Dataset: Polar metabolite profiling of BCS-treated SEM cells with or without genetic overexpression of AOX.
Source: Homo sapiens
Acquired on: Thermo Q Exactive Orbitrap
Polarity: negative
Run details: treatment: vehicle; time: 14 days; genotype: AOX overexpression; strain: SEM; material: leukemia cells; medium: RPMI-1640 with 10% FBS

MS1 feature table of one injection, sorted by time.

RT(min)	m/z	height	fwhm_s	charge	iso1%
9.85	175.033	6.5e5	4	-	-
9.85	175.018	6.0e5	6	-	-
9.85	534.122	5.6e5	3	-	-
9.85	374.041	4.7e5	4	-	-
9.85	175.086	3.6e5	6	-	-
9.85	129.056	2.4e5	502	-	-
9.85	550.116	2.2e5	16	1	21
9.85	138.986	2.2e5	7	-	-
9.85	358.046	2.1e5	3	-	-
9.85	174.965	1.9e5	7	-	-
9.85	358.091	1.5e5	7	-	-
9.85	178.992	1.2e5	45	-	-
9.85	308.981	9.8e4	5	-	-
9.85	361.022	8.9e4	3	-	-
9.85	211.001	8.1e4	12	-	-
9.85	177.040	7.9e4	21	-	-
9.85	184.038	7.9e4	10	-	-
9.85	148.994	7.6e4	16	-	-
9.85	426.937	7.4e4	8	-	-
9.85	253.002	7.4e4	4	-	-
9.85	260.992	7.1e4	4	-	-
9.85	163.061	6.9e4	25	-	-
9.85	128.007	6.8e4	12	-	-
9.87	374.086	2.6e5	24	1	22
9.87	300.049	1.8e5	10	1	5
9.87	187.098	1.3e5	158	-	-
9.87	161.036	9.3e4	25	-	-
9.87	407.062	6.0e4	7	-	-
9.90	145.014	1.1e6	4	-	-
9.90	123.999	6.9e5	48	-	-
9.90	136.040	2.2e5	421	-	-
9.90	197.057	1.1e5	12	-	-
9.90	364.070	6.5e4	12	-	-
9.90	141.056	6.4e4	7	-	-
9.90	267.072	6.3e4	16	-	-
9.92	686.125	7.1e5	10	1	29
9.92	251.024	2.3e5	12	-	-
9.92	153.990	1.2e5	6	-	-
9.92	689.128	1.1e5	10	1	38
9.92	147.023	1.0e5	6	-	-
9.92	129.030	8.4e4	16	-	-
9.92	138.014	7.6e4	13	-	-
9.95	307.065	1.3e6	10	1	10
9.95	197.979	2.0e5	12	-	-
9.95	197.977	1.9e5	27	-	-
9.95	473.081	1.8e5	12	1	27
9.95	193.035	1.3e5	16	-	-
9.95	382.080	8.7e4	9	-	-
9.95	154.003	8.3e4	10	-	-
9.95	197.912	8.3e4	30	-	-
9.95	226.083	7.7e4	10	-	-
9.95	249.061	6.3e4	18	-	-
9.95	113.036	6.0e4	19	-	-
9.97	525.036	2.1e5	12	1	24
9.97	177.092	1.1e5	88	-	-
9.97	300.036	9.0e4	13	-	-
9.97	199.134	7.8e4	13	-	-
9.97	125.024	6.1e4	15	-	-
10.00	83.014	7.8e5	33	-	-
10.00	475.066	6.8e5	15	-	-
10.00	197.996	1.6e5	25	-	-
10.00	236.037	8.0e4	7	-	-
10.00	489.075	7.6e4	12	-	-
10.00	187.061	7.0e4	12	-	-
10.00	466.988	6.3e4	6	-	-
10.00	261.061	6.3e4	4	-	-
10.00	126.020	5.9e4	12	-	-
10.02	364.991	6.5e5	3	1	16
10.02	363.033	5.4e5	9	1	11
10.02	257.981	4.9e5	3	1	14
10.02	394.052	1.2e5	7	1	25
10.02	307.988	7.6e4	7	-	-
10.02	431.076	8.0e5	18	1	18
10.02	381.044	3.1e5	10	1	14
10.02	191.010	2.1e5	10	-	-
10.02	129.014	1.3e5	10	-	-
10.02	675.073	1.2e5	7	-	-
10.02	135.045	9.2e4	74	-	-
10.02	717.066	7.4e4	12	-	-
10.02	168.984	7.4e4	19	-	-
10.02	100.988	7.1e4	7	-	-
10.02	228.205	6.1e4	4	-	-
10.02	446.033	6.1e4	10	-	-
10.04	381.046	2.7e5	11	1	16
10.05	147.023	2.3e5	7	-	-
10.05	413.066	1.2e5	19	-	-
10.05	154.014	1.2e5	65	-	-
10.05	163.113	8.6e4	21	-	-
10.05	567.117	6.8e4	19	-	-
10.07	145.014	1.3e6	6	-	-
10.07	127.999	3.2e5	28	-	-
10.07	100.012	1.6e5	28	-	-
10.07	147.077	1.1e5	18	-	-
10.07	135.945	9.6e4	18	-	-
10.07	426.041	8.5e4	6	-	-
10.07	585.128	7.7e4	12	-	-
10.07	242.176	7.6e4	30	-	-
10.07	179.056	6.4e4	6	-	-
10.07	221.082	5.9e4	13	-	-
10.09	339.057	1.7e5	12	1	9
10.10	89.024	1.1e6	36	-	-
10.10	164.056	9.4e5	19	-	-
10.10	112.988	5.6e5	7	-	-
10.10	423.039	4.3e5	16	-	-
10.10	130.998	3.4e5	21	-	-
10.10	149.034	3.3e5	21	-	-
10.10	566.114	2.9e5	10	-	-
10.10	191.012	1.9e5	13	-	-
10.10	129.014	1.7e5	9	-	-
10.10	476.068	1.5e5	15	-	-
10.10	294.993	1.3e5	21	-	-
10.10	208.046	1.2e5	21	-	-
10.10	191.031	9.8e4	9	-	-
10.10	147.038	9.2e4	6	-	-
10.10	275.041	8.8e4	4	-	-
10.10	301.018	6.7e4	6	-	-
10.10	96.009	6.6e4	7	-	-
10.12	392.036	7.3e5	13	1	17
10.12	248.973	3.4e5	169	-	-
10.12	441.049	3.0e5	15	1	17
10.12	584.124	2.6e5	16	-	-
10.12	183.971	2.3e5	21	-	-
10.12	281.028	1.7e5	17	-	-
10.12	617.032	1.2e5	11	-	-
10.12	377.016	1.0e5	15	-	-
10.12	602.135	8.4e4	10	-	-
10.12	439.012	8.0e4	9	-	-
10.12	487.099	7.6e4	7	-	-
10.12	457.056	7.6e4	18	-	-
10.12	86.001	7.3e4	7	-	-
10.12	399.981	6.7e4	6	-	-
10.14	409.099	6.4e4	24	-	-
10.15	101.061	3.4e5	586	-	-
10.15	88.012	2.9e5	19	-	-
10.15	392.052	2.8e5	4	-	-
10.15	175.032	2.4e5	13	-	-
10.15	405.029	2.4e5	16	-	-
10.15	343.029	1.8e5	18	1	19
10.15	229.976	1.1e5	3	-	-
10.15	200.020	1.1e5	13	-	-
10.15	152.035	1.0e5	40	-	-
10.15	189.052	9.9e4	30	-	-
10.15	346.046	9.6e4	8	-	-
10.15	103.040	9.5e4	32	-	-
10.15	175.086	8.6e4	46	-	-
10.15	346.056	8.6e4	12	-	-
10.15	131.071	8.3e4	32	-	-
10.15	86.025	6.9e4	14	-	-
10.15	471.025	6.9e4	4	-	-
10.15	447.991	6.6e4	11	-	-
10.15	201.077	6.6e4	27	-	-
10.15	406.044	6.4e4	9	-	-
10.17	375.038	1.2e6	3	1	15
10.17	306.985	1.1e6	3	1	12
10.17	257.981	1.1e6	2	1	14
10.17	393.049	1.0e6	3	1	13
10.17	364.991	1.0e6	2	1	16
10.17	365.053	5.3e5	7	-	-
10.17	374.041	2.9e5	3	-	-
10.17	331.072	2.4e5	3	-	-
10.17	550.117	2.1e5	3	-	-
10.17	320.062	1.9e5	3	-	-
10.17	601.072	1.4e5	4	-	-
10.17	568.129	1.1e5	3	-	-
10.17	364.056	1.1e5	9	-	-
10.17	276.072	1.1e5	3	-	-
10.17	586.992	1.0e5	4	-	-
10.17	436.053	1.0e5	4	-	-
10.17	260.992	9.9e4	6	-	-
10.17	302.052	6.5e4	5	-	-
10.17	390.036	1.3e6	15	-	-
10.17	83.014	1.0e6	12	-	-
10.17	115.076	8.0e5	162	-	-
10.17	71.014	6.6e5	13	-	-
10.17	425.003	6.6e5	15	1	19
10.17	443.013	6.2e5	15	1	19
10.17	347.043	3.7e5	9	1	14
10.17	520.990	3.2e5	10	1	26
10.17	502.980	2.6e5	12	1	27
10.17	166.044	2.0e5	22	-	-
10.17	461.023	1.5e5	15	-	-
10.17	505.030	1.1e5	12	-	-
10.17	86.033	9.8e4	12	-	-
10.17	599.019	9.6e4	15	-	-
10.17	213.002	9.3e4	18	-	-
10.17	635.044	7.9e4	10	-	-
10.17	148.994	7.8e4	13	-	-
10.17	481.541	7.5e4	9	2	61
10.17	299.039	7.0e4	15	-	-
10.17	251.017	6.9e4	19	-	-
10.17	250.986	6.8e4	4	-	-
10.17	230.999	6.7e4	3	-	-
10.17	204.999	6.5e4	13	-	-
10.17	323.028	6.2e4	7	-	-
10.19	487.020	1.1e5	16	-	-
10.20	217.016	3.0e5	18	-	-
10.20	152.981	2.4e5	26	-	-
10.20	227.961	1.8e5	16	-	-
10.20	175.016	1.6e5	7	-	-
10.20	129.015	1.5e5	13	-	-
